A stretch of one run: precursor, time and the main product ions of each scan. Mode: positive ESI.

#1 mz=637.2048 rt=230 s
635.3681 32
635.2040 50
627.2170 20
597.1865 21
575.1224 23
527.1083 19
512.3831 31
505.8152 24
485.7203 25
458.1552 27
441.1474 36
440.1428 100
425.7701 24
410.1342 23
381.0761 32
373.0810 31
341.2148 21
340.1291 22
308.8996 22
307.9558 26
305.1819 21
287.0863 20
274.1559 34
239.1277 32
233.0743 21
189.0950 30
131.0682 22
104.0767 24

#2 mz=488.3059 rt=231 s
472.0404 12
471.3037 12
463.6529 16
462.9990 18
451.2419 17
437.0368 13
432.8372 18
428.8595 12
405.2016 13
401.3154 23
392.8216 14
388.8867 10
377.8186 10
365.9543 15
343.8688 13
341.2049 12
288.1484 12
264.0502 17
227.0996 14
219.9559 11
216.1267 10
215.1261 100
200.1402 14
199.1251 28
164.0471 10
153.1240 12
135.0687 14
133.0881 21

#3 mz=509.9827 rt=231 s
507.9939 44
507.5007 100
506.8119 15
499.4893 16
498.4911 93
495.2170 16
489.7968 21
469.4022 16
463.7911 18
453.9503 20
451.4795 18
448.8310 22
436.8361 23
433.9308 26
427.7697 26
405.0614 18
391.2411 19
388.8515 16
348.9874 16
344.1643 18
285.1795 18
267.9136 19
243.0527 17
233.0690 21
189.1308 16
173.0979 23
133.9730 27
91.0536 20

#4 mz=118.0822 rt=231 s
100.9984 100

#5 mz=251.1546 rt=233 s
234.9542 100
233.0187 63
232.9358 61
220.9453 77
216.9420 24
205.0469 29
198.9256 93
197.0480 56
99.9840 54

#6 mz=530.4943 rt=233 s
528.2960 40
528.1996 19
520.1646 37
508.2794 28
508.0047 28
507.4926 100
500.0027 53
498.4940 75
487.1545 21
475.0737 32
474.4754 27
472.2281 29
451.4780 25
444.7154 30
401.1636 44
398.8538 19
374.8619 25
339.2234 19
336.1400 21
335.1541 19
305.8332 32
305.1008 51
283.1971 28
282.0807 40
273.3191 17
254.9716 21
217.0178 26
207.0596 36

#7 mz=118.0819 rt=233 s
91.0678 100

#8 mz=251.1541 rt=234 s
238.8974 24
234.9507 100
233.9693 23
233.0699 24
228.1066 11
204.9156 24
200.0833 21
198.9270 30
194.1083 22
187.9284 19
187.1122 31
157.9395 35

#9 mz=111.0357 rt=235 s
108.5354 78
103.7362 7
99.5296 55
98.5099 33
91.0455 7
90.5255 100
88.0212 38

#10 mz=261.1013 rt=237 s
243.0508 74
231.9303 78
213.0465 100
207.0647 65
164.0308 18
135.0020 86

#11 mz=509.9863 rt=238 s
508.0055 12
507.4986 100
498.4878 22
494.8415 13
494.1508 14
489.5193 15
481.1764 19
480.8043 15
480.4807 17
454.1964 14
452.5020 22
446.0508 17
442.4982 13
434.3279 16
432.9253 14
428.7671 16
391.8426 14
340.9145 13
339.4129 16
327.8890 15
303.8550 16
254.0442 13
247.9368 15
228.9167 13
227.1654 13
199.1187 15
193.0883 15
102.0675 15

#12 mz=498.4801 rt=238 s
495.2442 44
491.2752 22
457.2434 22
450.2565 42
446.9511 42
441.1458 26
437.2264 23
404.3361 25
397.2039 25
363.2575 24
361.8866 25
352.1940 27
339.9039 24
322.8636 31
321.0684 28
301.2106 33
267.9433 28
251.0847 47
239.1057 23
233.0652 25
205.0087 30
188.0926 39
177.1153 44
166.0907 35
143.1089 28
133.0847 100
95.0084 30
94.0672 29

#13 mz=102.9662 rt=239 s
101.0174 15
97.0255 100
84.9633 79
79.0173 98

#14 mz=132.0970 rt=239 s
132.1001 100
113.9630 41
86.0910 88

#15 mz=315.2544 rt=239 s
299.1024 4
298.9301 3
239.0738 4
214.1033 4
213.2047 16
212.2671 1
212.1991 100
198.0952 3
174.0686 4
155.1456 3
149.0475 2

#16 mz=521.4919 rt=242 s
519.3068 32
519.0081 38
516.5168 33
511.0140 21
507.4967 100
507.1877 19
501.3216 23
500.7985 19
499.0024 20
498.4963 45
494.8838 20
491.7532 22
490.4813 19
481.3231 31
479.1809 26
433.9607 34
417.8333 21
409.9146 22
388.2151 29
359.1344 24
324.2130 20
295.1687 23
255.0577 23
221.1344 38
184.0981 23
177.1118 31
166.0979 38
133.0821 43

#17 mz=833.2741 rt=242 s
831.2935 67
830.2807 65
742.2248 43
704.8395 45
677.0757 58
637.2250 47
635.2058 53
633.8615 42
502.8088 45
467.1544 100
454.1552 49
453.1407 67
432.2026 46
430.0636 41
427.1328 48
415.1053 40
402.1278 40
386.0647 49
370.0505 42
363.2420 44
261.0251 40
197.1330 40
195.0690 48
192.0829 71
191.1151 46
175.0826 45
175.0384 89
167.0686 62

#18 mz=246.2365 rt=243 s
226.9476 43
221.0355 37
211.0519 100
191.0911 15
172.9846 61
137.0144 72
135.0395 69
113.0619 50

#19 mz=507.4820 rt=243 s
505.2917 95
499.0039 48
498.4961 100
494.8075 50
483.2708 44
482.1573 51
480.4784 49
453.2338 51
447.2393 67
440.4086 68
395.9843 41
395.2382 41
390.2164 48
363.2199 47
335.1838 50
321.9350 48
311.1228 57
291.1181 49
271.1199 49
247.9288 47
228.9427 48
202.1158 67
189.0927 45
186.1017 67
173.0487 54
166.0797 45
151.1115 42
133.0909 83

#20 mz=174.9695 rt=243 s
156.9696 100
139.9586 35

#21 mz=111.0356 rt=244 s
107.6353 5
100.5085 26
99.5277 52
99.0142 22
98.5091 57
91.2202 14
90.8079 9
90.5251 100
81.5180 22

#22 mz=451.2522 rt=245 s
449.3021 26
449.2541 58
434.8279 34
433.3504 41
421.1138 29
418.9660 24
415.2542 25
407.2353 28
407.0400 28
399.3579 36
392.9038 25
368.8804 53
360.8387 29
356.3365 30
336.8354 51
335.1750 24
334.0927 28
319.0839 39
309.2024 32
309.1653 100
291.2028 31
291.1595 30
267.1696 23
210.0835 28
176.1121 25
170.0799 24
133.0605 28
115.0722 28

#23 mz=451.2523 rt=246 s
449.2757 49
449.2455 78
439.1343 31
438.8436 27
417.2282 26
405.8919 37
403.2082 31
386.1122 31
363.0970 29
358.8638 30
353.8826 25
346.1169 29
335.1798 61
315.0915 31
310.1682 26
309.1685 100
306.1394 30
277.0950 25
270.9203 33
257.9805 29
253.0741 25
251.0057 37
246.1244 41
237.0585 36
221.1140 31
181.1573 26
161.0945 34
146.0962 37

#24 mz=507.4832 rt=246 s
498.9819 100
498.6089 28
498.4971 30
492.8412 41
480.9789 28
480.8208 39
462.0070 28
453.9459 35
452.1403 35
451.4895 59
399.3575 49
396.8590 27
392.7905 32
361.9547 31
359.0773 30
326.9391 31
318.0367 30
299.9207 37
288.1319 26
278.1119 40
271.9272 28
259.1722 28
249.1414 34
244.8959 32
219.1448 27
210.1135 28
202.9853 36
95.0079 51

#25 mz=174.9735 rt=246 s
174.9757 100
158.0779 27
156.9623 7
136.0573 14
134.0852 7
133.9657 25

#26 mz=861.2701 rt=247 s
825.4954 30
793.2427 26
786.6647 21
747.2366 25
745.4063 23
741.0382 23
713.2036 26
652.1653 32
650.2350 26
637.2241 30
636.2501 20
636.2044 28
593.8342 34
518.1215 27
515.5906 23
486.8997 31
483.1586 22
453.1520 54
443.1019 23
369.1348 23
349.2207 22
282.0740 21
254.0038 22
210.0884 21
205.0472 30
176.0782 20
175.0364 100
129.0676 28

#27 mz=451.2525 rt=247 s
449.2921 54
449.2472 100
449.1800 37
433.2631 74
418.3116 9
415.7698 8
414.8667 21
410.7370 22
402.0557 32
393.8583 11
378.2649 49
375.7992 33
368.2456 39
360.2502 38
351.2115 50
349.2084 50
342.8217 24
315.1813 7
309.1548 52
279.0883 40
261.1490 42
235.1322 32
234.0144 13
231.1098 8
219.1773 41
158.9935 8
143.1508 54
111.1264 8

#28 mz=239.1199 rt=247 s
226.0932 14
220.9455 12
193.9422 5
184.0338 17
178.9152 15
164.0810 19
163.0970 25
163.0744 100

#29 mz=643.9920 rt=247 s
630.9977 53
611.5016 47
587.8441 57
576.4899 67
571.1584 67
569.7888 52
563.2960 61
524.1023 50
515.2865 45
476.6506 55
459.0941 60
457.1382 63
443.2805 72
379.8658 58
356.2221 47
341.8920 52
310.1171 67
296.1017 47
271.0459 49
263.0981 63
235.1319 47
227.0537 47
207.0750 100
203.1031 48
191.0662 47
185.0584 61
167.0665 69
157.1105 58

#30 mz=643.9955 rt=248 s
641.3744 35
641.2088 35
627.7881 29
625.9537 31
624.7798 36
616.0854 45
604.3654 30
594.1987 32
589.6768 29
577.8271 43
537.2370 29
535.6964 35
511.3470 30
460.1453 42
418.1539 31
417.1455 100
415.1176 29
400.1702 33
265.0905 37
263.1080 29
219.1658 43
209.0782 38
181.0421 34
179.0903 35
167.0668 32
161.0799 39
143.1147 32
131.0444 38

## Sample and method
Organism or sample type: Homo sapiens
MS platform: maXis
Preparation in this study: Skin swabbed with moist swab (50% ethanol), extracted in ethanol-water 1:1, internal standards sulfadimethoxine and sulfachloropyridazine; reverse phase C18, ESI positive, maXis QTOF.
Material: facial skin swab
Extract: ethanol-water 1:1
Method: C18 reverse phase, ESI positive, maXis
Clinical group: healthy
Study: Shiseido skin samples
Tags: skin, beauty products
